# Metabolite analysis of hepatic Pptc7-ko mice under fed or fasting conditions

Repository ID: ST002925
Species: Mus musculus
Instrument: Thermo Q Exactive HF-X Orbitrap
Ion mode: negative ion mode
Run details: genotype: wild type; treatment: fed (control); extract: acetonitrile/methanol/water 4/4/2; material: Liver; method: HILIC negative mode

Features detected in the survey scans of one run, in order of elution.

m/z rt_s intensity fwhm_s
490.8018 685 6.2e5 11
395.0875 685 6.0e5 4
242.0795 685 5.9e5 3
396.8647 685 9.6e5 13
364.8889 685 9.4e5 11
505.9883 686 4.4e6 7
527.9704 686 1.2e6 7
288.1451 686 6.4e5 4
231.0271 686 6.2e5 5
220.0643 686 5.8e5 5
252.4905 686 1.1e6 5
145.0498 686 8.4e5 6
201.0248 688 1.8e6 11
154.8759 688 1.2e6 11
172.8100 688 7.8e5 11
155.1241 688 7.6e5 10
247.0568 688 7.4e5 5
217.0024 689 4.5e6 39
467.0346 689 1.7e6 3
254.0150 689 6.8e5 14
156.9975 689 3.9e6 63
336.9996 689 3.0e6 4
414.9768 690 1.3e6 4
91.0291 690 1.1e6 17
252.4849 690 2.6e6 3
312.8985 690 2.1e6 12
412.8244 690 1.6e6 11
469.8852 690 1.5e6 11
431.8346 690 1.1e6 11
337.8978 690 8.5e5 16
156.9432 690 8.3e5 16
432.8319 690 7.9e5 11
293.9449 690 7.6e5 15
628.7462 690 6.2e5 10
235.9207 690 5.8e5 11
292.9456 691 5.2e6 14
157.0050 691 1.5e6 56
254.9607 691 1.0e6 14
307.1145 691 8.7e5 5
233.9776 692 1.0e6 19
